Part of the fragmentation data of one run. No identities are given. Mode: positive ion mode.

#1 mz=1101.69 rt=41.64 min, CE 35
TOP (> 50 %): 665.25. HIGH (20–50 %): 647.28	1083.49. MID (5–20 %): 339.22	485.30	486.28	607.27	891.46	892.41	1043.45. LOW (≤ 5 %): 357.20	372.28	391.33	456.01	504.39	514.32	536.33	598.41	616.45	619.44	632.36	637.50	712.32	745.43	833.88	834.67	857.58	859.10	873.46	874.45	875.44	970.59	988.44	1073.46.

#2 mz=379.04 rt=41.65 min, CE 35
TOP (> 50 %): 311.00. HIGH (20–50 %): 310.01.

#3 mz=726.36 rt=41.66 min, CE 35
TOP (> 50 %): 563.00	608.41	609.29	684.96. HIGH (20–50 %): 253.20	332.26	407.03	488.30	519.55	595.53	596.48	613.41	619.40	627.52	686.60	698.43	706.94. MID (5–20 %): 313.34	319.26	341.55	359.35	369.94	374.52	395.49	447.84	450.44	452.30	453.63	464.02	466.81	487.42	521.62	564.54	578.14	628.35	708.58.

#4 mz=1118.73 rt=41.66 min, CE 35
TOP (> 50 %): 655.14	814.84	962.68	1100.51. HIGH (20–50 %): 486.42	914.35	1008.80	1065.58.

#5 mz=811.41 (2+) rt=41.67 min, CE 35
TOP (> 50 %): 736.60. HIGH (20–50 %): 679.81	680.47. MID (5–20 %): 666.15	722.39	723.16	727.58	737.50	788.18	793.60	801.72	1065.43	1164.57	1165.61	1221.57	1222.71. LOW (≤ 5 %): 308.20	456.08	538.31	555.30	627.37	657.53	666.91	671.53	681.37	728.63	789.03	792.98	794.59	994.52	995.49	1066.48	1067.29	1166.55	1223.63	1358.64.

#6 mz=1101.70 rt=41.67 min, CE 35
TOP (> 50 %): 665.37. HIGH (20–50 %): 485.30	647.26	1083.64. MID (5–20 %): 486.26	504.22	607.41	891.40	892.44	1043.55. LOW (≤ 5 %): 339.28	372.30	391.28	514.29	535.23	536.29	598.51	632.27	637.21	712.56	730.29	745.37	746.31	834.31	859.73	873.57	874.48	875.36	970.48	988.46	1042.88	1073.57.

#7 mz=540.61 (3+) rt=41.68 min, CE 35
TOP (> 50 %): 736.55. MID (5–20 %): 222.20	327.18	411.31	450.37	482.81	509.53	512.39	522.21	523.04. LOW (≤ 5 %): 203.24	256.87	330.73	341.31	357.64	358.33	419.90	424.16	437.93	472.40	480.71	487.39	496.06.

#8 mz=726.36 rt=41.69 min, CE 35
TOP (> 50 %): 608.21	609.28. HIGH (20–50 %): 627.13	685.22	707.51. MID (5–20 %): 209.93	243.24	291.10	319.76	351.21	441.99	453.03	454.15	459.25	473.01	535.31	552.18	563.02	595.64	597.35	606.62	628.21	647.89	653.46	658.44	697.79	708.93	710.55. LOW (≤ 5 %): 374.34	385.06	564.30	571.45	572.41	584.46	621.57	622.77.

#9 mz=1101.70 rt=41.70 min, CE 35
TOP (> 50 %): 665.23. HIGH (20–50 %): 647.50	1083.58. MID (5–20 %): 339.30	485.23	486.26	504.31	607.39	892.36	1043.46. LOW (≤ 5 %): 357.09	372.25	391.29	422.37	514.31	536.09	579.28	598.39	619.37	632.35	636.89	646.88	666.03	712.48	745.46	778.51	834.44	857.66	859.39	873.72	891.48	970.44	988.59	1042.74	1073.33.

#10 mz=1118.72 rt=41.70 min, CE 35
TOP (> 50 %): 419.50	780.55	873.51	1091.70	1100.85. HIGH (20–50 %): 486.55	608.46	1027.81	1075.83. MID (5–20 %): 956.55.

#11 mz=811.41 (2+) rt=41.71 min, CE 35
TOP (> 50 %): 736.61. HIGH (20–50 %): 679.80	680.49. MID (5–20 %): 665.87	666.59	722.66	728.24	737.55	788.13	793.30	801.72	1065.47	1164.58	1165.65	1221.59. LOW (≤ 5 %): 308.30	439.13	456.29	538.14	555.22	626.41	671.52	681.57	723.53	727.45	780.25	788.99	794.13	802.56	994.48	995.39	1066.56	1067.55	1166.71	1222.60	1223.73.

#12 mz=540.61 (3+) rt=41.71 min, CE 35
TOP (> 50 %): 736.68. MID (5–20 %): 225.27	303.79	327.12	327.75	350.42	389.48	434.16	472.81	491.70	497.80	509.65	523.23	566.65	571.41	808.12. LOW (≤ 5 %): 177.14	865.52	1065.85.

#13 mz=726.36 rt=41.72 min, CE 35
TOP (> 50 %): 608.79	609.54. MID (5–20 %): 336.00	339.23	381.81	466.51	530.73	567.13	613.65	614.29	623.27	626.90	627.53	666.43	671.29	676.29	679.39	680.44	681.39	685.14	689.15	707.15	708.26	709.23. LOW (≤ 5 %): 297.20	325.49	379.34	458.30	469.32	479.32	563.21	585.15	594.73	637.50	669.40	685.80.

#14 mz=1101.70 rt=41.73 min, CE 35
TOP (> 50 %): 665.26. HIGH (20–50 %): 647.33	1043.35	1083.57. MID (5–20 %): 485.32	486.11	607.20	892.46. LOW (≤ 5 %): 339.17	357.25	372.29	504.20	535.85	536.49	617.37	619.48	632.40	637.13	664.52	712.45	730.57	745.42	834.49	857.46	859.44	873.33	891.33	970.53	988.36	1073.59.

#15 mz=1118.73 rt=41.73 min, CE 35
TOP (> 50 %): 572.42	1091.90. HIGH (20–50 %): 358.47	441.28	797.48	969.45	1005.33	1100.55. MID (5–20 %): 454.25	553.96	609.56	762.33	763.83	863.14.

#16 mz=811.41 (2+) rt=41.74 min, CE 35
TOP (> 50 %): 736.67. HIGH (20–50 %): 680.13	737.44. MID (5–20 %): 666.26	681.04	722.74	788.21	789.02	793.14	793.80	1065.62	1066.63	1164.49	1165.57	1166.61	1221.69	1222.58. LOW (≤ 5 %): 290.41	308.16	421.28	439.24	456.21	667.04	671.45	723.54	727.66	780.48	794.55	801.85	802.57	994.42	995.53	1067.52	1136.69	1223.57	1359.60.

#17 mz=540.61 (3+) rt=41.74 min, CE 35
TOP (> 50 %): 736.60. MID (5–20 %): 491.56	497.85	509.44	525.63	680.37. LOW (≤ 5 %): 456.24	475.13	481.83	510.32	519.42	529.29	582.82	583.63	626.65	657.77	697.26	728.07	737.55	741.53.

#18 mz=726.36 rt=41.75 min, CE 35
TOP (> 50 %): 608.31. HIGH (20–50 %): 609.14. MID (5–20 %): 320.90	352.24	390.09	458.28	563.02	581.59	627.38	657.24	707.46	708.18. LOW (≤ 5 %): 246.28	377.18	463.22	481.26	489.75	547.67	555.51	563.64	594.28	596.38	609.76	613.68	614.68	628.44	639.40	669.33	675.42	681.38	683.57	685.29	698.02	706.76.

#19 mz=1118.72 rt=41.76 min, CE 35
TOP (> 50 %): 737.49	863.99	1008.77. HIGH (20–50 %): 486.37	600.34	650.18	681.03	739.47	743.38	782.02	1100.75. MID (5–20 %): 421.12	874.62	1011.54	1089.70	1098.14.

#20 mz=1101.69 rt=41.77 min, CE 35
TOP (> 50 %): 665.27. HIGH (20–50 %): 647.29	1083.53. MID (5–20 %): 485.39	486.40	607.36	891.27	892.43	970.59	1043.63. LOW (≤ 5 %): 311.15	339.17	357.21	372.36	391.29	504.23	514.29	536.24	598.41	619.25	632.29	637.31	730.53	745.31	833.79	859.37	873.23	875.35	922.59	988.51	1042.96	1073.55.

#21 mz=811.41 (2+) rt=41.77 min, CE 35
TOP (> 50 %): 680.11	736.37	737.08. HIGH (20–50 %): 788.16	1164.58	1165.56. MID (5–20 %): 665.90	666.50	681.03	722.75	727.74	789.10	793.59	801.66	994.43	1065.49	1066.46	1166.51	1221.57	1222.52. LOW (≤ 5 %): 308.22	439.24	456.40	538.29	555.29	626.46	672.20	723.58	728.58	738.02	792.69	794.46	802.57	995.52	1136.44	1223.48.

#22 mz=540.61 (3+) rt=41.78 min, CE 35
TOP (> 50 %): 210.26	349.65	485.53	496.60	505.90. HIGH (20–50 %): 213.31	312.70	327.09	331.67	451.16	522.34	523.26	680.55. MID (5–20 %): 220.54	335.89	341.39	392.50	407.72	430.23	447.44	462.48	512.20	801.11.

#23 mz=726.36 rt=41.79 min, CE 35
TOP (> 50 %): 608.26	609.39	707.54. HIGH (20–50 %): 627.47	693.70	708.28. MID (5–20 %): 317.31	359.41	410.96	443.40	474.35	514.15	538.52	562.21	563.03	564.08	613.42	614.44	620.64	624.97	628.85	634.20	640.59	644.43	655.31	675.33	685.46. LOW (≤ 5 %): 249.06	313.39	316.06	501.30	507.90	556.62	651.45	689.32	697.14.

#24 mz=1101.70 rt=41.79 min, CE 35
TOP (> 50 %): 665.26. HIGH (20–50 %): 647.20	1083.61. MID (5–20 %): 485.27	486.32	607.22	891.43	892.43	1043.37. LOW (≤ 5 %): 339.22	372.38	391.16	456.26	504.28	514.24	535.58	536.27	598.43	619.43	632.36	637.38	712.50	745.47	746.25	833.39	834.24	859.35	873.47	874.85	875.49	970.36	987.78	988.55	1073.48.

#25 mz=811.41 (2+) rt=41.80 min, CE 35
TOP (> 50 %): 736.63. HIGH (20–50 %): 680.16	737.46. MID (5–20 %): 666.15	681.07	722.64	788.20	793.25	794.11	801.90	1065.44	1164.59	1165.57	1221.55	1222.59. LOW (≤ 5 %): 308.20	439.28	456.32	538.28	555.38	666.95	671.46	672.16	682.46	723.49	727.71	728.42	780.54	788.93	994.49	995.57	1066.57	1067.42	1166.64	1223.60	1359.66.

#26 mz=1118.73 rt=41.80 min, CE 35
TOP (> 50 %): 486.32	501.32	682.29	820.63	991.04. MID (5–20 %): 538.45.

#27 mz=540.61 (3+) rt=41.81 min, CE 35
TOP (> 50 %): 327.42	512.47	523.07	525.50. HIGH (20–50 %): 291.22	326.66	524.19	556.24	736.38	966.52. MID (5–20 %): 309.33	340.17	360.01	376.10	413.37	427.33	438.93	456.38	482.28	491.28	495.67	509.75	532.21.

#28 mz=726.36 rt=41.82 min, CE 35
TOP (> 50 %): 608.17	609.29. HIGH (20–50 %): 581.43	614.23	627.47	695.37	707.48	708.34. MID (5–20 %): 256.91	371.09	397.43	409.27	450.77	461.17	469.15	488.31	515.41	527.50	562.93	578.11	579.34	585.36	628.41	647.33	678.14	683.18	685.58	690.91	703.17	711.68. LOW (≤ 5 %): 245.33	334.36	413.34	420.26	665.61	690.30.

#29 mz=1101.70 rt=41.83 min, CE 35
TOP (> 50 %): 665.25. HIGH (20–50 %): 647.28	1043.39	1083.73. MID (5–20 %): 339.34	485.22	486.37	607.25	632.38	892.24. LOW (≤ 5 %): 311.13	357.13	372.17	388.35	390.89	504.55	518.30	536.19	566.49	598.44	603.85	616.49	619.26	637.36	665.89	712.44	745.53	763.21	834.20	859.27	873.27	875.37	891.41	970.50	988.45	1073.52.

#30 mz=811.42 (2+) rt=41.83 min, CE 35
TOP (> 50 %): 680.12	736.67. HIGH (20–50 %): 737.45. MID (5–20 %): 666.23	681.00	723.10	787.82	788.42	789.10	793.26	794.14	1065.61	1066.59	1164.53	1165.59	1221.58	1222.70. LOW (≤ 5 %): 308.12	439.20	456.23	538.36	555.27	609.21	667.02	671.22	682.52	722.39	727.77	728.46	780.61	801.87	994.44	995.46	1067.60	1166.52	1223.66.

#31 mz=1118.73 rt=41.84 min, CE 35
TOP (> 50 %): 549.68. HIGH (20–50 %): 795.51	1006.98	1009.76. MID (5–20 %): 1090.02.

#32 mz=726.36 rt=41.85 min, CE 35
TOP (> 50 %): 608.22	609.32. HIGH (20–50 %): 707.09. MID (5–20 %): 350.35	381.33	472.14	494.45	571.60	585.41	594.30	595.25	627.44	628.41	676.50	680.06	685.47	708.80. LOW (≤ 5 %): 319.47	361.39	372.12	376.01	395.34	398.67	429.21	430.94	458.46	472.97	507.25	510.29	557.22	564.09	614.25	666.84	702.35	709.54	710.89.

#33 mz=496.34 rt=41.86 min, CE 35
TOP (> 50 %): 478.34. HIGH (20–50 %): 184.10. LOW (≤ 5 %): 479.10.

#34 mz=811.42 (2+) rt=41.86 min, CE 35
TOP (> 50 %): 680.13	736.64. HIGH (20–50 %): 737.48. MID (5–20 %): 666.08	680.98	722.66	788.20	793.27	794.02	801.89	1065.58	1066.60	1164.57	1165.57	1221.56	1222.59. LOW (≤ 5 %): 308.11	364.36	407.32	439.29	456.20	538.49	555.26	626.36	666.86	682.37	723.52	727.68	728.49	780.50	788.94	994.38	995.41	1136.56	1166.55	1223.53.

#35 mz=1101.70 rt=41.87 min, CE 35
TOP (> 50 %): 665.28. HIGH (20–50 %): 485.32	647.37	1043.34	1083.62. MID (5–20 %): 339.20	486.23	607.18	891.40	892.45	970.45	988.38. LOW (≤ 5 %): 357.19	372.16	391.30	504.30	514.21	535.38	536.23	598.52	619.36	632.39	730.37	745.42	746.27	834.31	859.32	874.36	1073.43.

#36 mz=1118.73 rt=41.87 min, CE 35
TOP (> 50 %): 925.49	1034.72	1061.60	1091.54. HIGH (20–50 %): 667.13	775.25	974.96	1060.15. MID (5–20 %): 602.47	962.51.

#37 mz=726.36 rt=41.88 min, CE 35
TOP (> 50 %): 608.27	609.27. HIGH (20–50 %): 707.63. MID (5–20 %): 221.12	235.40	319.28	352.27	398.73	414.93	430.35	433.16	444.02	459.32	469.47	523.50	540.46	562.45	563.94	584.55	591.77	612.39	613.47	627.37	632.67	653.08	680.12	708.48. LOW (≤ 5 %): 351.18	364.21	393.06	563.10	652.40.

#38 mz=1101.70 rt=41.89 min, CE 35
TOP (> 50 %): 665.35. HIGH (20–50 %): 647.23	1083.57. MID (5–20 %): 339.22	485.30	486.32	607.25	892.31	1043.47. LOW (≤ 5 %): 357.23	372.21	391.34	456.17	504.13	514.26	535.88	598.35	619.37	632.27	730.40	745.27	833.40	857.16	859.35	873.26	874.26	875.58	891.25	970.39	988.38	1073.63.

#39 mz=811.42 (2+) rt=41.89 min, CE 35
TOP (> 50 %): 736.65. HIGH (20–50 %): 679.91	680.55. MID (5–20 %): 666.12	722.65	737.54	788.22	793.27	1065.49	1164.58	1165.57	1221.62. LOW (≤ 5 %): 308.23	439.06	456.29	538.30	555.38	666.96	681.50	723.60	727.96	779.50	780.38	789.11	794.11	801.40	802.17	994.52	995.61	1066.48	1067.47	1166.59	1222.64	1223.73	1358.73	1359.57.

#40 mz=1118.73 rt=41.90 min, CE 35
TOP (> 50 %): 779.13	856.36	876.37	990.66	1045.88	1100.54. HIGH (20–50 %): 832.45. MID (5–20 %): 795.43.

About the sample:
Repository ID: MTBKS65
